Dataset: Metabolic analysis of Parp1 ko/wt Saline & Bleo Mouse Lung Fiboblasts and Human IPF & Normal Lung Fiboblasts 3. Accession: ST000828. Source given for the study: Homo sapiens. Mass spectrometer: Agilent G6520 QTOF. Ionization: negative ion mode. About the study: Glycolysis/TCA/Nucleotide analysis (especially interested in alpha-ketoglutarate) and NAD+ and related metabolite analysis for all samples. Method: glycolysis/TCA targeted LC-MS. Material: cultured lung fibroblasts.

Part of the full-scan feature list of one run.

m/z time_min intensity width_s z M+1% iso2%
177.042 10.11 6.5e2 11 - - -
709.945 10.11 6.4e2 7 - - -
303.230 10.11 6.1e2 6 - - -
866.998 10.11 5.4e2 12 - - -
1031.995 10.11 5.1e2 13 - - -
250.042 10.14 6.0e2 11 - - -
271.157 10.14 5.5e2 14 - - -
209.933 10.14 5.4e2 20 - - -
347.085 10.16 7.7e2 8 - - -
136.891 10.16 6.8e2 43 - - -
417.064 10.16 5.3e2 9 - - -
177.035 10.18 7.4e2 10 - - -
276.047 10.18 6.0e2 11 - - -
249.975 10.18 4.7e2 14 - - -
969.001 10.19 7.9e2 20 - - -
709.939 10.19 6.8e2 38 - - -
449.094 10.19 5.0e2 13 - - -
715.973 10.19 4.8e2 8 - - -
195.032 10.19 4.5e2 22 - - -
115.039 10.19 4.5e2 31 - - -
129.091 10.21 8.2e2 58 - - -
311.164 10.21 5.3e2 9 - - -
999.014 10.23 5.6e2 5 - - -
1063.017 10.24 5.3e2 9 - - -
113.022 10.26 6.1e2 13 - - -
271.084 10.26 5.3e2 12 - - -
316.061 10.29 8.1e2 20 - - -
332.919 10.29 5.6e2 11 - - -
277.051 10.29 5.2e2 11 - - -
195.037 10.29 5.2e2 8 - - -
331.917 10.29 5.1e2 21 - - -
195.810 10.31 5.4e2 17 - - -
314.905 10.33 6.6e2 12 - - -
130.087 10.34 8.3e2 31 - - -
177.042 10.34 7.6e2 6 - - -
1080.008 10.34 6.2e2 24 - - -
276.929 10.34 6.1e2 6 - - -
279.229 10.34 6.1e2 14 - - -
118.971 10.34 4.6e2 14 - - -
357.930 10.34 4.6e2 10 - - -
